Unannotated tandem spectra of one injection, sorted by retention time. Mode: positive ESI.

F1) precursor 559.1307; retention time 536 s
- s (> 30 %): 559.1320
- m (5–30 %): 223.0625; 224.0629; 225.0583; 299.0598; 300.0591; 301.0570; 356.0694; 357.0674
- w (≤ 5 %): 73.0490; 226.0416; 227.0405; 281.0513; 283.0491; 285.0053; 286.0088; 287.0032; 302.0617; 303.0592; 355.0678; 358.0663; 359.0538; 373.0987; 374.0970; 375.0806

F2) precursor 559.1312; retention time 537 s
- s (> 30 %): 559.1306
- m (5–30 %): 223.0628; 225.0590; 301.0585; 357.0688
- w (≤ 5 %): 91.0571; 224.0583; 226.0447; 227.0389; 266.9886; 267.9957; 268.9988; 281.0457; 283.0443; 285.0061; 286.0098; 287.0081; 288.0042; 297.0819; 299.0591; 300.0616; 302.0568; 355.0698; 356.0668; 358.0658; 359.0641; 361.0283; 371.1031; 373.1005; 374.0920

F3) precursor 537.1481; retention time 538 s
- s (> 30 %): 223.0631; 225.0413; 285.0072; 299.0608; 355.0693
- m (5–30 %): 73.0472; 224.0623; 226.0458; 266.9969; 281.0536; 286.0113; 287.0067; 300.0616; 301.0568; 303.0202; 356.0703; 357.0698; 358.0665; 371.1019
- w (≤ 5 %): 207.0314; 227.0340; 267.9959; 268.9869; 282.0555; 282.2778; 297.0773; 355.0142; 359.0400; 372.1056; 373.0819

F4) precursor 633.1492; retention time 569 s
- s (> 30 %): 633.1496
- m (5–30 %): 225.0566; 285.0066; 299.0594; 301.0604; 355.0685; 356.0724; 357.0659; 358.0667; 371.0998; 372.1001; 373.0865; 430.0891
- w (≤ 5 %): 223.0636; 360.0276; 361.0234

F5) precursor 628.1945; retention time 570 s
- s (> 30 %): 223.0624; 285.0084; 299.0612; 355.0691; 356.0699
- m (5–30 %): 167.0561; 224.0656; 225.0423; 266.9993; 281.0483; 286.0066; 287.0082; 297.0776; 300.0612; 301.0570; 341.0163; 357.0669; 359.0281; 360.0293; 361.0286; 371.1013; 372.1054; 373.0939; 429.0902; 430.0885
- w (≤ 5 %): 73.0479; 149.0435; 226.0405; 267.9993; 298.0825; 342.0161; 358.0647; 374.0976; 431.0874; 445.1166; 625.0427

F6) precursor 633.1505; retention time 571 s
- s (> 30 %): 633.1502
- m (5–30 %): 223.0631; 299.0600; 301.0601; 355.0687; 356.0699; 357.0681
- w (≤ 5 %): 73.0484; 149.0435; 167.0547; 224.0622; 225.0485; 226.0431; 227.0402; 266.9987; 268.9945; 281.0494; 283.0478; 285.0086; 286.0080; 287.0070; 288.0046; 300.0622; 302.0617; 358.0671; 359.0292; 359.0603; 360.0313; 361.0259; 362.0262; 371.0971; 372.1019; 373.0989; 374.0970; 375.0812; 431.0831

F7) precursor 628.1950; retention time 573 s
- s (> 30 %): 223.0618; 285.0085; 299.0598; 355.0695; 356.0693
- m (5–30 %): 73.0469; 149.0455; 167.0536; 224.0634; 225.0435; 226.0447; 266.9970; 281.0510; 286.0067; 287.0074; 297.0785; 300.0590; 301.0593; 341.0127; 357.0670; 359.0265; 360.0274; 361.0256; 371.1010; 372.0988; 373.0854; 429.0844
- w (≤ 5 %): 207.0310; 267.9982; 303.0173; 625.0414

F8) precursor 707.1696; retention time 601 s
- s (> 30 %): 707.1703
- m (5–30 %): 223.0644; 299.0621; 355.0683; 356.0701; 357.0674; 361.0272
- w (≤ 5 %): 167.0551; 184.0716; 224.0661; 225.0521; 226.0506; 227.0373; 283.0459; 285.0085; 286.0095; 287.0067; 298.0806; 300.0613; 301.0600; 302.0580; 341.0195; 343.0164; 358.0667; 359.0269; 360.0307; 362.0267; 371.0981; 372.0986; 373.0994; 374.0876; 430.0913; 431.0847; 432.0921; 445.1193; 447.1248

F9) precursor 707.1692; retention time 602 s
- s (> 30 %): 707.1693
- m (5–30 %): 299.0603; 301.0598; 356.0694; 357.0671
- w (≤ 5 %): 149.0445; 150.0447; 167.0535; 184.0716; 223.0627; 224.0625; 225.0595; 226.0456; 227.0385; 266.9973; 283.0501; 285.0080; 286.0093; 287.0065; 288.0048; 297.0826; 298.0837; 300.0602; 343.0201; 355.0717; 358.0656; 359.0282; 360.0279; 361.0260; 362.0280; 371.0998; 372.1042; 373.0968; 429.0854; 430.0922; 431.0831

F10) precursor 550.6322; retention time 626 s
- s (> 30 %): 550.6312
- w (≤ 5 %): 281.2929

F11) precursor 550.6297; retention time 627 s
- s (> 30 %): 550.6299
- m (5–30 %): 298.3442
- w (≤ 5 %): 548.0515

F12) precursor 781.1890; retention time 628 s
- s (> 30 %): 184.0717; 781.1883
- m (5–30 %): 223.0629; 299.0615; 355.0695; 356.0709; 357.0684; 359.0263; 371.0980
- w (≤ 5 %): 73.0471; 167.0538; 224.0621; 225.0432; 226.0453; 268.9949; 281.0548; 283.0491; 285.0092; 286.0102; 287.0075; 297.0829; 300.0597; 301.0578; 343.0178; 358.0656; 360.0295; 361.0260; 362.0273; 372.1010; 373.1002; 374.0861; 429.0889; 430.0883; 431.0824; 446.1209; 447.1199

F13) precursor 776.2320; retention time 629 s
- s (> 30 %): 223.0630; 299.0619; 355.0697; 359.0280; 371.1012
- m (5–30 %): 149.0447; 167.0541; 184.0728; 225.0401; 266.9974; 281.0493; 285.0099; 286.0075; 297.0816; 300.0618; 301.0596; 341.0168; 356.0698; 357.0693; 360.0292; 361.0265; 372.1020; 373.0945; 415.0349; 429.0888; 430.0922; 431.0871; 445.1200
- w (≤ 5 %): 224.0603; 239.0942; 287.0031; 342.0168; 355.0072; 358.0724; 446.1222; 503.1108

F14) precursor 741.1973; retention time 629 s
- s (> 30 %): 167.0542; 299.0609; 359.0275
- m (5–30 %): 73.0463; 147.0649; 149.0439; 168.0554; 221.0823; 225.0428; 239.0937; 240.0947; 281.0501; 282.0505; 285.0070; 300.0600; 301.0591; 341.0186; 344.9764; 345.9747; 355.0724; 356.0680; 360.0302; 361.0240; 415.0373; 416.0368; 429.0902; 503.1091
- w (≤ 5 %): 91.0583; 165.0723; 226.0383; 241.0940; 283.0453; 326.9660; 343.0121; 417.0401; 430.0885

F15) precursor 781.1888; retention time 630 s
- s (> 30 %): 781.1885
- m (5–30 %): 184.0725; 223.0628; 285.0079; 299.0598; 300.0619; 301.0593; 355.0698; 356.0703; 357.0683; 359.0279; 361.0266; 373.0938
- w (≤ 5 %): 149.0443; 167.0536; 224.0625; 225.0491; 281.0514; 283.0451; 286.0078; 287.0063; 297.0834; 302.0599; 341.0188; 358.0680; 359.0643; 360.0305; 362.0296; 371.0997; 372.0987; 374.0942; 429.0872; 430.0931; 431.0860; 432.0854; 447.1167

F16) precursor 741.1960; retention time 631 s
- s (> 30 %): 149.0434; 167.0540; 239.0943; 299.0610; 359.0278
- m (5–30 %): 147.0652; 221.0811; 225.0423; 240.0929; 281.0486; 282.0509; 285.0090; 300.0628; 301.0586; 341.0171; 344.9760; 345.9757; 355.0697; 360.0297; 361.0273; 415.0380; 416.0341; 417.0347; 429.0895; 504.1042
- w (≤ 5 %): 165.0753; 168.0578; 169.0516; 283.0527; 326.9628; 346.9727; 356.0702; 357.0601; 430.0962; 475.0032; 503.1104

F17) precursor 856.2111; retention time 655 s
- s (> 30 %): 856.2096
- m (5–30 %): 223.0644; 287.0070; 299.0609; 300.0607; 301.0590; 355.0689; 356.0689; 357.0685; 358.0699; 359.0289; 360.0291; 361.0246; 371.1008; 372.1000; 373.0978; 431.0851
- w (≤ 5 %): 167.0509; 224.0645; 225.0494; 281.0489; 283.0146; 283.0477; 285.0089; 286.0081; 297.0854; 298.0807; 359.0710; 362.0215; 374.0978; 429.0859; 430.0911; 432.0861; 446.1217; 447.1194; 448.1146

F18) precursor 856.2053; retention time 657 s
- s (> 30 %): 856.2081
- m (5–30 %): 223.0616; 285.0069; 299.0594; 300.0601; 301.0627; 355.0681; 356.0698; 357.0681; 358.0698; 359.0267; 360.0288; 361.0255; 371.1020; 372.1053; 373.0982; 431.0850; 432.0840
- w (≤ 5 %): 73.0470; 149.0419; 224.0650; 225.0575; 226.0549; 239.0954; 267.9944; 281.0500; 283.0268; 297.0861; 302.0551; 362.0277; 374.1005; 375.0887; 430.0892; 433.0770; 447.1138; 597.4921

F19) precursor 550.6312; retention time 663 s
- s (> 30 %): 550.6281
- w (≤ 5 %): 494.0164

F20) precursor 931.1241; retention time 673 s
- s (> 30 %): 931.1232
- m (5–30 %): 577.5189; 875.7079; 928.6394
- w (≤ 5 %): 578.5204; 579.5405; 591.3777; 605.5476; 606.5555; 649.4292; 707.4547; 908.6212

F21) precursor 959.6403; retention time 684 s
- s (> 30 %): 959.6384
- m (5–30 %): 901.7284; 902.7209
- w (≤ 5 %): 823.5403; 903.7314

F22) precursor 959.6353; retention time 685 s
- s (> 30 %): 901.7311; 959.6412
- m (5–30 %): 902.7354; 903.7378
- w (≤ 5 %): 957.6700

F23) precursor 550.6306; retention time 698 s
- s (> 30 %): 550.6304
- w (≤ 5 %): 298.3492

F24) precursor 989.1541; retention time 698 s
- s (> 30 %): 988.6628; 989.1650

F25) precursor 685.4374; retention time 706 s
- s (> 30 %): 685.4373

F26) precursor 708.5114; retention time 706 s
- s (> 30 %): 495.2669; 551.3296; 552.3356; 607.3920; 608.3943; 663.4550; 664.4581
- m (5–30 %): 439.2032; 496.2688; 553.3362; 609.4013; 665.4559
- w (≤ 5 %): 497.2697

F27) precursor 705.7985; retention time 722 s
- s (> 30 %): 705.7970
- m (5–30 %): 495.2658; 607.3964; 690.1201; 690.4548

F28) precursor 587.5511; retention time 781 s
- s (> 30 %): 587.5497
- w (≤ 5 %): 587.4297

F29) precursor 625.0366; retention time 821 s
- s (> 30 %): 622.0294
- m (5–30 %): 540.0059; 623.0315
- w (≤ 5 %): 477.9884; 558.0160

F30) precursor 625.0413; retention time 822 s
- s (> 30 %): 622.0289
- m (5–30 %): 540.0052; 623.0323
- w (≤ 5 %): 477.9885; 558.0161

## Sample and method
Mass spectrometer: maXis
Study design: Untargeted metabolomics survey of fermented liquids, beverages and infant formulas from the Global FoodOmics project, extracted with ethanol. The runs cover many different food types with no treatment design; blanks and standard mixes are included.
Run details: run type: blank; method: C18 RP-UHPLC, positive polarity, maXis Impact
Project: GFOP - Food - Plate18 fermentedLQ
Accession: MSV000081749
